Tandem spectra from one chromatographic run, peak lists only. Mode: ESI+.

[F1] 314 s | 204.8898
154.975: 100%; 172.985: 19%; 124.965: 18%; 168.990: 14%; 140.962: 13%; 138.980: 12%; 152.933: 9%; 84.960: 8%; 160.915: 8%; 142.969: 7%
122.914: 6%; 134.941: 5%; 172.937: 5%; 59.007: 5%

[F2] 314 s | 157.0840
157.086: 100%; 130.427: 90%; 95.010: 8%; 130.470: 4%

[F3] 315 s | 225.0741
84.960: 100%; 163.881: 33%; 192.945: 31%; 192.933: 30%; 175.914: 22%; 133.062: 15%; 207.060: 13%; 225.077: 13%; 100.990: 12%; 88.001: 12%
146.939: 12%; 178.951: 11%; 160.942: 10%; 161.021: 10%

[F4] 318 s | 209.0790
129.022: 100%; 209.077: 82%; 168.884: 78%; 160.963: 78%; 164.981: 65%; 115.012: 61%; 76.963: 61%; 135.079: 52%; 88.954: 49%; 158.949: 43%
84.961: 40%; 153.025: 39%; 130.988: 33%; 70.979: 26%

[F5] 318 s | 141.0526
76.928: 100%; 79.016: 40%; 84.958: 39%; 96.928: 34%; 109.024: 30%; 122.925: 19%; 99.020: 19%; 76.997: 18%; 108.923: 18%; 82.962: 4%
79.043: 2%

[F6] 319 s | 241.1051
84.959: 100%; 241.104: 81%; 153.089: 48%; 176.928: 44%; 194.923: 30%; 172.932: 26%; 143.039: 24%; 208.907: 21%; 134.943: 20%; 148.961: 18%
151.042: 18%; 153.027: 17%; 147.931: 16%; 220.918: 15%

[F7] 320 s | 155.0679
95.008: 100%; 123.004: 34%; 136.931: 23%; 106.953: 18%; 92.994: 17%; 118.922: 15%; 76.998: 13%; 124.967: 13%; 64.997: 13%; 90.979: 12%
90.903: 12%; 72.936: 8%; 60.988: 8%; 84.960: 7%

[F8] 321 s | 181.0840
84.960: 100%; 134.943: 38%; 123.042: 22%; 133.007: 13%; 149.068: 13%; 116.975: 10%; 121.010: 9%; 136.077: 8%; 152.905: 8%; 93.011: 7%
126.035: 7%; 162.907: 6%; 162.941: 5%; 98.977: 5%

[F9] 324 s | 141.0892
79.012: 100%; 76.927: 92%; 76.998: 61%; 95.007: 37%; 141.090: 23%; 90.976: 22%; 80.991: 20%; 81.019: 20%; 109.024: 19%; 122.991: 17%
72.985: 16%; 122.917: 11%; 58.955: 5%; 78.964: 4%

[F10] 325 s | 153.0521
88.954: 100%; 122.969: 54%; 120.955: 54%; 136.037: 39%; 105.005: 18%; 103.008: 18%; 107.028: 16%; 135.064: 14%; 102.996: 13%; 121.863: 11%
84.961: 11%; 111.045: 10%; 121.009: 3%; 89.004: 2%

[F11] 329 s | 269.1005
269.098: 100%; 125.022: 59%; 218.937: 57%; 80.947: 47%; 204.889: 44%; 212.021: 34%; 194.915: 34%; 206.956: 32%; 140.921: 31%; 188.997: 30%
181.082: 27%; 250.908: 25%; 233.067: 23%; 102.968: 23%

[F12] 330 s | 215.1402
136.932: 100%; 140.916: 63%; 84.961: 35%; 145.061: 29%; 118.920: 24%; 185.057: 18%; 164.904: 14%; 123.012: 14%; 151.006: 13%; 170.928: 13%
152.929: 12%; 86.993: 12%; 133.060: 12%; 55.053: 11%

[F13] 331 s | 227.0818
84.960: 100%; 194.934: 68%; 98.097: 44%; 190.942: 38%; 96.005: 29%; 139.032: 29%; 172.921: 22%; 150.868: 22%; 194.861: 21%; 90.975: 19%
162.936: 18%; 148.956: 17%; 182.914: 17%; 166.933: 15%

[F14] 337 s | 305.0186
197.014: 100%; 287.128: 67%; 169.017: 49%; 150.970: 30%; 153.024: 9%; 84.996: 7%; 286.950: 6%; 249.893: 6%; 98.977: 6%; 240.889: 5%
214.923: 5%; 240.909: 5%; 179.006: 5%; 192.957: 5%

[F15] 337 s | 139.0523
74.931: 100%; 100.991: 52%; 56.963: 43%; 117.040: 37%; 95.026: 29%; 89.017: 29%; 88.953: 26%; 73.013: 25%; 90.995: 25%; 76.997: 19%
51.023: 16%; 124.991: 15%; 120.952: 15%; 75.002: 15%

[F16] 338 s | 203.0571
152.980: 100%; 84.960: 23%; 136.987: 18%; 166.995: 13%; 122.969: 13%; 138.964: 12%; 134.942: 10%; 56.963: 9%; 60.987: 8%; 127.997: 8%
145.899: 7%; 159.029: 6%; 102.973: 6%; 156.975: 6%

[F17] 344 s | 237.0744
237.076: 100%; 190.944: 77%; 84.959: 39%; 218.933: 36%; 204.888: 34%; 55.056: 30%; 172.937: 28%; 160.958: 27%; 136.932: 24%; 204.982: 23%
204.954: 23%; 74.929: 21%; 163.036: 20%; 192.942: 20%

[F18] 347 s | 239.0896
239.088: 100%; 198.872: 51%; 168.925: 44%; 175.054: 44%; 80.947: 36%; 220.925: 34%; 188.932: 34%; 118.945: 33%; 160.934: 33%; 220.994: 24%
172.937: 23%; 206.954: 21%; 182.971: 21%; 174.951: 17%

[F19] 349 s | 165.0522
88.969: 100%; 117.030: 52%; 132.902: 42%; 56.942: 38%; 146.958: 35%; 86.954: 31%; 88.913: 30%; 101.007: 30%; 103.015: 24%; 146.935: 24%
113.961: 20%; 133.026: 17%; 116.993: 17%; 104.995: 13%

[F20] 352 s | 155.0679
95.008: 100%; 123.002: 37%; 90.903: 31%; 124.968: 25%; 118.918: 21%; 62.981: 21%; 75.001: 18%; 92.992: 17%; 122.930: 14%; 58.957: 11%
84.958: 10%; 136.931: 10%; 74.932: 9%; 76.997: 9%

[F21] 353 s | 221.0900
170.944: 100%; 123.912: 86%; 184.962: 47%; 156.928: 46%; 185.035: 45%; 160.962: 42%; 210.998: 41%; 100.929: 33%; 100.973: 32%; 202.959: 22%
68.981: 20%; 138.912: 20%; 188.952: 14%; 149.010: 12%

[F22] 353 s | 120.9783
88.953: 100%; 102.970: 52%; 84.960: 44%; 93.013: 37%; 104.935: 11%; 103.000: 10%; 75.002: 8%; 88.979: 6%; 92.901: 6%; 61.038: 5%
89.019: 4%; 91.034: 4%; 74.930: 4%; 103.035: 4%

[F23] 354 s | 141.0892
76.927: 100%; 80.919: 77%; 78.985: 45%; 60.987: 36%; 76.024: 29%; 56.942: 28%; 98.986: 27%; 84.930: 22%; 108.951: 14%; 124.975: 13%
84.944: 7%

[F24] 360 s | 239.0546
143.041: 100%; 160.938: 58%; 84.959: 43%; 196.858: 42%; 175.119: 33%; 188.879: 30%; 174.954: 23%; 221.080: 21%; 116.930: 19%; 136.927: 18%
161.913: 15%; 192.888: 14%; 162.898: 11%; 220.922: 11%

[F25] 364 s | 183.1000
136.931: 100%; 103.014: 34%; 118.922: 32%; 84.961: 28%; 68.982: 26%; 164.901: 22%; 133.023: 20%; 132.942: 20%; 116.992: 19%; 119.011: 18%
183.099: 17%; 108.962: 16%; 132.983: 16%; 165.086: 14%

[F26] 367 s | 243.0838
178.933: 100%; 206.898: 99%; 116.933: 85%; 196.945: 75%; 207.878: 74%; 192.935: 69%; 165.026: 59%; 224.914: 59%; 160.933: 58%; 243.083: 57%
186.822: 56%; 187.079: 55%; 178.956: 51%; 210.907: 49%

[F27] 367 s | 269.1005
269.103: 100%; 211.095: 28%; 204.888: 26%; 218.940: 21%; 181.085: 17%; 204.936: 15%; 207.905: 15%; 232.946: 11%; 172.847: 10%; 190.984: 9%
190.938: 8%; 80.948: 7%; 232.902: 7%; 160.898: 7%

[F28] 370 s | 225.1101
192.941: 100%; 84.960: 79%; 160.939: 77%; 225.108: 28%; 146.932: 25%; 136.930: 24%; 164.948: 23%; 178.952: 23%; 117.022: 20%; 131.010: 15%
188.930: 14%; 175.966: 13%; 120.937: 13%; 68.981: 13%

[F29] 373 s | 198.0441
84.960: 100%; 198.044: 80%; 152.040: 52%; 58.063: 51%; 176.110: 32%; 170.052: 20%; 147.960: 20%; 120.955: 19%; 135.910: 18%; 150.870: 18%
180.068: 17%; 154.055: 17%; 184.182: 16%; 76.924: 15%

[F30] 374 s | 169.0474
136.931: 100%; 118.920: 50%; 84.961: 19%; 133.026: 17%; 88.997: 11%; 119.011: 11%; 109.964: 10%; 70.980: 8%; 90.904: 7%; 151.040: 6%
121.010: 5%; 104.929: 4%; 103.015: 3%; 169.047: 3%

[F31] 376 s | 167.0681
120.953: 100%; 84.962: 99%; 88.952: 66%; 104.948: 52%; 136.985: 40%; 105.010: 37%; 79.053: 33%; 167.067: 29%; 105.068: 25%; 91.012: 25%
106.973: 21%; 132.945: 20%; 130.908: 16%; 97.065: 15%

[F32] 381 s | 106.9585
75.002: 100%; 74.931: 92%; 59.008: 74%; 88.954: 26%; 89.017: 21%; 77.018: 15%; 90.991: 8%; 78.952: 6%; 77.039: 5%; 78.922: 4%
79.054: 3%; 78.046: 2%; 80.920: 2%; 62.957: 2%

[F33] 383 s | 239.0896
84.960: 100%; 239.089: 69%; 140.071: 63%; 178.915: 57%; 125.096: 33%; 188.941: 32%; 179.872: 30%; 211.004: 27%; 179.016: 26%; 179.049: 26%
206.952: 22%; 188.912: 22%; 195.097: 19%; 165.030: 18%

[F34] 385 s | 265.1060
265.104: 100%; 219.097: 51%; 177.087: 38%; 193.968: 37%; 74.932: 26%; 84.960: 23%; 86.096: 23%; 200.802: 23%; 238.273: 20%; 178.928: 20%
135.002: 20%; 214.921: 18%; 246.938: 18%; 238.913: 15%

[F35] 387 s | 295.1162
162.040: 100%; 295.116: 83%; 207.098: 31%; 218.009: 21%; 111.004: 16%; 88.020: 15%; 249.115: 13%; 136.073: 13%; 234.943: 13%; 268.838: 12%
231.101: 12%; 124.987: 12%; 230.958: 11%; 200.904: 11%

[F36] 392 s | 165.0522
100.932: 100%; 103.014: 94%; 132.905: 68%; 117.031: 57%; 146.961: 56%; 88.970: 50%; 133.023: 45%; 56.942: 41%; 68.981: 34%; 98.960: 30%
147.041: 28%; 86.961: 24%; 109.099: 22%; 102.938: 17%

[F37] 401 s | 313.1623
181.083: 100%; 183.063: 83%; 313.163: 66%; 123.042: 38%; 138.064: 29%; 80.024: 24%; 244.849: 21%; 225.157: 20%; 194.941: 19%; 187.040: 19%
95.046: 18%; 262.861: 18%; 276.902: 18%; 240.881: 17%

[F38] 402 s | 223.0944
84.961: 100%; 158.962: 56%; 172.955: 54%; 172.940: 39%; 190.944: 38%; 207.043: 38%; 223.096: 36%; 135.079: 32%; 178.119: 32%; 170.852: 31%
88.954: 28%; 192.871: 25%; 172.980: 25%; 173.935: 24%

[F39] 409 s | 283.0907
283.087: 100%; 251.880: 17%; 250.959: 16%; 223.097: 14%; 250.986: 11%; 246.964: 10%; 186.889: 9%; 134.939: 9%; 230.843: 9%; 251.916: 8%
232.851: 7%; 273.968: 7%; 264.916: 7%; 251.036: 6%

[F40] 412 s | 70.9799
71.049: 100%; 70.980: 24%; 71.094: 1%

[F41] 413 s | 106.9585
74.931: 100%; 77.018: 62%; 106.959: 44%; 89.019: 19%; 75.003: 17%; 97.956: 15%; 59.006: 13%; 88.950: 13%; 58.968: 7%; 105.008: 5%

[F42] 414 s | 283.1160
209.079: 100%; 283.118: 96%; 229.907: 87%; 219.863: 73%; 218.927: 60%; 264.922: 60%; 125.022: 57%; 144.933: 44%; 143.071: 37%; 179.063: 36%
223.132: 30%; 265.938: 29%; 188.965: 28%; 83.048: 27%

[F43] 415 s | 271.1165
208.913: 100%; 220.931: 93%; 242.950: 82%; 225.039: 67%; 252.911: 63%; 224.910: 59%; 216.943: 58%; 160.988: 54%; 225.861: 50%; 234.967: 48%
229.167: 47%; 75.043: 39%; 234.930: 39%; 181.052: 38%

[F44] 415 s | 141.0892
76.928: 100%; 79.013: 55%; 84.959: 22%; 92.958: 13%; 80.992: 13%; 80.061: 13%; 60.985: 13%; 77.039: 10%; 78.966: 10%; 122.917: 8%
100.938: 5%; 56.963: 5%; 122.954: 5%; 77.001: 3%

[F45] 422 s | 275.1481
275.149: 100%; 106.087: 22%; 224.913: 21%; 158.883: 20%; 178.985: 17%; 256.883: 16%; 72.079: 16%; 206.925: 16%; 100.114: 14%; 238.918: 13%
180.881: 12%; 236.960: 12%; 204.904: 10%; 206.875: 10%

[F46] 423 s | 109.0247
109.025: 100%; 79.012: 53%; 76.928: 19%; 62.954: 10%; 94.954: 9%; 67.053: 8%; 90.980: 7%; 80.947: 4%; 79.093: 2%

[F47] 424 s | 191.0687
84.960: 100%; 161.040: 62%; 98.976: 60%; 128.944: 48%; 98.010: 46%; 103.015: 44%; 172.933: 39%; 143.904: 29%; 103.028: 29%; 100.949: 26%
154.975: 23%; 191.068: 22%; 173.128: 22%; 127.001: 21%

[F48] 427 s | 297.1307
297.129: 100%; 223.094: 35%; 202.887: 25%; 185.893: 24%; 246.925: 24%; 127.040: 22%; 196.876: 22%; 134.946: 21%; 214.940: 20%; 232.977: 18%
264.969: 18%; 111.041: 16%; 279.117: 16%; 196.942: 15%

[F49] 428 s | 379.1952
379.195: 100%; 347.169: 68%; 310.871: 5%; 209.080: 4%; 329.872: 4%; 300.895: 4%; 219.080: 4%; 300.914: 4%; 158.994: 3%; 238.869: 3%
348.170: 3%; 264.176: 3%; 219.973: 3%; 243.000: 3%

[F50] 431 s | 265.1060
265.106: 100%; 177.087: 17%; 212.886: 11%; 200.806: 10%; 136.930: 9%; 200.881: 9%; 161.037: 8%; 175.046: 8%; 214.913: 8%; 232.916: 7%
187.018: 6%; 218.897: 6%; 80.950: 6%; 228.920: 6%

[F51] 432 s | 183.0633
136.932: 100%; 133.025: 53%; 84.960: 39%; 56.964: 32%; 118.919: 21%; 150.965: 19%; 123.079: 19%; 90.967: 17%; 67.052: 16%; 137.096: 15%
137.027: 13%; 141.094: 11%; 164.898: 10%; 103.013: 10%

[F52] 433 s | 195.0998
84.960: 100%; 177.034: 17%; 130.947: 12%; 149.097: 12%; 148.956: 11%; 116.933: 10%; 118.946: 10%; 162.955: 9%; 168.920: 9%; 116.947: 8%
162.987: 7%; 147.020: 7%; 150.914: 6%; 151.004: 5%

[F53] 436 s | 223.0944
223.092: 100%; 205.083: 64%; 84.959: 37%; 186.973: 34%; 186.911: 34%; 172.936: 32%; 204.980: 27%; 190.912: 24%; 215.932: 21%; 205.880: 19%
68.981: 17%; 159.904: 17%; 204.908: 17%; 190.933: 13%

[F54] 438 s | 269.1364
123.040: 100%; 218.938: 69%; 135.015: 42%; 201.886: 38%; 209.875: 34%; 190.941: 34%; 137.056: 33%; 232.943: 31%; 205.043: 29%; 192.938: 29%
269.134: 27%; 250.909: 26%; 182.088: 24%; 134.941: 23%

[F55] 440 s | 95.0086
95.008: 100%; 80.963: 12%; 68.980: 6%

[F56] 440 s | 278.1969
278.196: 100%; 230.175: 28%; 242.935: 13%; 84.962: 12%; 69.071: 12%; 225.922: 10%; 237.872: 10%; 214.940: 9%; 254.950: 6%; 121.101: 5%
213.855: 4%; 260.862: 4%; 191.948: 4%; 216.960: 4%

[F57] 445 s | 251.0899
251.089: 100%; 232.951: 83%; 218.928: 60%; 184.914: 58%; 219.014: 52%; 69.034: 51%; 134.030: 48%; 200.964: 48%; 123.023: 44%; 201.884: 42%
201.903: 40%; 84.959: 39%; 174.966: 33%; 214.944: 31%

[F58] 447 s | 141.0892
79.014: 100%; 109.022: 96%; 76.998: 92%; 76.929: 79%; 84.961: 23%; 96.926: 22%; 122.949: 22%; 95.007: 18%; 78.984: 14%; 108.977: 10%
75.004: 8%; 134.936: 8%; 77.021: 7%; 109.082: 5%

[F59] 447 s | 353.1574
353.159: 100%; 265.141: 44%; 247.133: 26%; 209.078: 21%; 265.103: 16%; 335.144: 11%; 299.892: 11%; 111.006: 11%; 335.005: 9%; 295.080: 9%
284.879: 8%; 277.895: 8%; 302.890: 8%; 169.045: 7%

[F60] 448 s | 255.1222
208.133: 100%; 84.960: 64%; 156.069: 43%; 177.021: 43%; 181.084: 40%; 160.896: 38%; 112.075: 35%; 100.954: 34%; 172.972: 32%; 206.984: 29%
186.970: 25%; 204.886: 24%; 178.982: 23%; 130.886: 22%

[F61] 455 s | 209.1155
84.961: 100%; 161.037: 59%; 186.904: 54%; 191.064: 35%; 188.905: 35%; 147.023: 31%; 163.072: 28%; 144.923: 27%; 176.951: 26%; 158.970: 25%
191.955: 22%; 119.008: 20%; 112.989: 18%; 158.989: 16%

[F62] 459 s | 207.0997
156.971: 100%; 82.995: 80%; 132.887: 77%; 86.974: 65%; 163.075: 63%; 84.959: 62%; 150.914: 62%; 171.010: 53%; 162.899: 34%; 80.945: 29%
154.974: 25%; 108.081: 25%; 133.084: 24%; 188.946: 23%

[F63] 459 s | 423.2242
423.222: 100%; 391.193: 47%; 289.030: 5%; 303.362: 5%; 247.131: 4%; 322.839: 4%; 359.860: 4%; 338.294: 4%; 243.902: 4%; 202.175: 4%
286.963: 3%; 231.034: 3%; 363.136: 3%; 58.065: 3%

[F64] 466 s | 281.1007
281.101: 100%; 212.946: 100%; 230.957: 71%; 216.942: 44%; 198.930: 41%; 82.946: 18%; 226.907: 17%; 231.958: 17%; 216.895: 16%; 244.875: 14%
184.920: 14%; 230.912: 14%; 200.890: 13%; 221.866: 12%

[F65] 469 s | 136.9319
136.931: 100%; 120.949: 13%; 86.966: 10%; 119.009: 9%; 90.947: 7%; 89.001: 7%; 118.918: 6%; 120.011: 6%; 61.030: 3%; 105.055: 1%
120.994: 1%

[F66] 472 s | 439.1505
365.149: 100%; 233.069: 11%; 84.043: 10%; 303.111: 7%; 148.957: 7%; 321.118: 6%; 407.190: 6%; 393.177: 5%; 421.093: 5%; 421.196: 5%
246.099: 5%; 370.860: 5%; 344.883: 5%; 259.082: 4%

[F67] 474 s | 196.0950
84.959: 100%; 139.126: 84%; 60.985: 55%; 140.919: 46%; 61.039: 46%; 164.928: 41%; 122.943: 34%; 132.973: 32%; 107.014: 32%; 163.979: 29%
132.030: 18%; 132.903: 15%; 146.931: 11%; 55.054: 11%

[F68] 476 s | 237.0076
237.004: 100%; 204.981: 91%; 204.891: 63%; 205.016: 29%; 172.995: 21%; 83.021: 20%; 222.990: 15%; 192.064: 9%; 218.940: 9%; 218.982: 8%
204.944: 8%; 172.964: 5%; 150.086: 5%; 205.048: 4%

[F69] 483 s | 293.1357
293.136: 100%; 276.022: 5%; 254.897: 5%; 260.886: 5%; 196.859: 4%; 246.878: 4%; 189.020: 4%; 274.935: 4%; 257.032: 3%; 276.888: 3%
275.064: 3%; 261.017: 3%; 274.959: 3%; 261.913: 2%

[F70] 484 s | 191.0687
191.069: 100%; 144.982: 17%; 159.018: 13%; 105.956: 12%; 172.923: 11%; 158.994: 10%; 165.925: 8%; 153.979: 7%; 127.957: 7%; 158.965: 7%
172.972: 6%; 119.007: 4%; 58.063: 4%; 145.020: 4%

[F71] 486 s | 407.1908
407.191: 100%; 375.166: 53%; 219.111: 7%; 373.034: 6%; 119.022: 6%; 325.905: 5%; 303.860: 5%; 357.939: 5%; 332.825: 4%; 376.167: 4%
74.930: 4%; 311.877: 3%; 270.922: 3%; 331.224: 3%

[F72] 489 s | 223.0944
204.980: 100%; 84.962: 99%; 144.939: 86%; 53.007: 81%; 147.923: 79%; 223.091: 73%; 172.931: 64%; 204.955: 64%; 154.892: 63%; 68.995: 59%
158.993: 56%; 190.968: 56%; 186.974: 43%; 191.105: 43%

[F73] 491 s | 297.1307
297.131: 100%; 209.077: 67%; 125.018: 45%; 165.079: 43%; 232.977: 33%; 233.884: 32%; 66.006: 29%; 261.955: 29%; 239.089: 28%; 265.007: 25%
232.947: 22%; 224.092: 22%; 216.909: 22%; 279.120: 21%

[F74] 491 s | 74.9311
74.931: 100%; 58.998: 10%; 57.029: 1%

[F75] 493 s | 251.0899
251.091: 100%; 163.047: 56%; 193.085: 38%; 233.938: 30%; 171.978: 28%; 182.875: 28%; 112.968: 27%; 204.904: 22%; 123.083: 22%; 200.926: 18%
194.915: 18%; 144.912: 14%; 174.929: 14%; 207.004: 13%

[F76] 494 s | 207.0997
84.958: 100%; 188.937: 48%; 159.911: 43%; 156.971: 39%; 175.036: 39%; 115.071: 29%; 156.954: 27%; 174.984: 25%; 174.931: 25%; 120.052: 25%
122.978: 21%; 132.885: 21%; 189.965: 20%; 197.922: 20%

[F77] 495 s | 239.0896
239.090: 100%; 84.959: 40%; 188.933: 34%; 209.045: 25%; 161.094: 24%; 206.889: 21%; 58.064: 21%; 136.927: 21%; 189.909: 20%; 206.957: 15%
132.884: 15%; 182.968: 14%; 160.936: 13%; 56.963: 12%

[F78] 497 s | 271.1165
271.115: 100%; 123.045: 96%; 220.931: 81%; 99.045: 65%; 84.960: 61%; 83.009: 60%; 224.911: 59%; 253.191: 55%; 206.894: 53%; 162.830: 47%
252.908: 46%; 253.101: 46%; 197.080: 41%; 221.937: 41%

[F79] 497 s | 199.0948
120.954: 100%; 166.960: 75%; 84.959: 58%; 124.944: 26%; 58.063: 26%; 151.004: 25%; 181.910: 21%; 83.049: 18%; 180.975: 17%; 136.989: 14%
135.021: 14%; 150.960: 13%; 168.973: 13%; 132.953: 13%

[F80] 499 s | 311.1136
311.112: 100%; 278.965: 13%; 278.978: 11%; 292.968: 7%; 243.054: 6%; 279.990: 6%; 207.090: 5%; 278.901: 4%; 293.103: 4%; 258.881: 4%
291.910: 3%; 286.795: 2%; 137.092: 2%; 293.885: 2%

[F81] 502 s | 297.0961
237.074: 100%; 297.095: 38%; 84.961: 23%; 209.110: 18%; 236.878: 15%; 218.959: 14%; 191.069: 13%; 193.017: 13%; 233.067: 11%; 242.924: 9%
251.124: 9%; 165.112: 8%; 182.892: 8%; 181.052: 7%

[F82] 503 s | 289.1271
289.127: 100%; 261.096: 17%; 217.104: 14%; 226.984: 3%; 219.901: 3%; 220.883: 2%; 129.016: 2%; 194.941: 2%; 238.932: 2%; 157.034: 2%
176.888: 2%; 155.964: 2%; 262.877: 1%; 232.904: 1%

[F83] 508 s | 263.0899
201.893: 100%; 174.902: 89%; 154.859: 83%; 213.077: 74%; 84.957: 72%; 212.990: 68%; 189.039: 66%; 245.811: 54%; 212.951: 47%; 244.992: 44%
198.855: 41%; 173.009: 39%; 150.969: 39%; 207.982: 35%

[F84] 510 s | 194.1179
194.115: 100%; 168.947: 9%; 135.041: 5%; 162.993: 4%; 55.054: 4%; 176.140: 4%; 176.038: 3%; 130.965: 2%; 169.012: 2%; 152.922: 1%
54.928: 1%

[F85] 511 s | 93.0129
93.013: 100%; 75.002: 29%; 61.028: 13%; 84.960: 10%; 90.998: 5%; 60.949: 4%; 68.981: 1%; 75.035: 1%

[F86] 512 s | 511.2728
511.273: 100%; 479.248: 18%; 293.136: 3%; 263.125: 3%; 353.094: 2%; 331.171: 2%; 405.174: 2%; 323.079: 2%; 465.230: 1%; 480.080: 1%
324.107: 1%; 446.966: 1%; 332.862: 1%; 308.123: 1%

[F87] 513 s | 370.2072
370.209: 100%; 347.391: 5%; 354.910: 4%; 352.986: 3%; 338.999: 3%; 319.994: 2%; 337.915: 2%; 338.932: 2%; 305.947: 2%; 338.894: 2%
110.875: 2%; 352.403: 2%; 353.414: 1%; 309.159: 1%

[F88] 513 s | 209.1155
209.115: 100%; 193.936: 26%; 151.902: 20%; 200.946: 20%; 190.973: 19%; 200.910: 15%; 191.050: 15%; 190.944: 15%; 117.067: 12%; 198.934: 11%
191.012: 9%; 144.949: 5%; 176.961: 5%; 190.796: 2%

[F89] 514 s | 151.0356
103.014: 100%; 86.956: 68%; 119.011: 56%; 133.026: 48%; 84.958: 24%; 89.000: 22%; 70.958: 19%; 73.003: 19%; 132.922: 15%; 118.918: 14%
118.973: 14%; 101.010: 13%; 93.001: 12%; 68.983: 10%

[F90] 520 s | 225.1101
225.112: 100%; 58.062: 37%; 102.965: 37%; 149.098: 30%; 196.999: 29%; 138.031: 26%; 121.102: 25%; 148.998: 25%; 174.962: 24%; 90.979: 24%
188.975: 21%; 160.939: 18%; 132.974: 16%; 178.928: 15%

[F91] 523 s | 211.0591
149.025: 100%; 192.936: 85%; 180.993: 77%; 146.960: 68%; 91.053: 66%; 160.936: 57%; 84.957: 57%; 178.956: 51%; 135.100: 50%; 97.064: 44%
178.882: 43%; 109.100: 38%; 179.036: 37%; 121.027: 34%

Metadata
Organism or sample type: Mus musculus
Acquired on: 6545 Q-TOF LC/MS
Material: bronchoalveolar lavage fluid
Latitude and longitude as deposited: 40.00 N, 83.02 W
Extract: chloroform-methanol-water (1:3:1)
Health: ARDS
Treatment: ARDS, engineered EVs (IL10)
Project: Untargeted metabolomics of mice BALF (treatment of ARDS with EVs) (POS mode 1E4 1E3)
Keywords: BALF, Mouse, ARDS, lung inflammation, Extracellular vesicles
Accession: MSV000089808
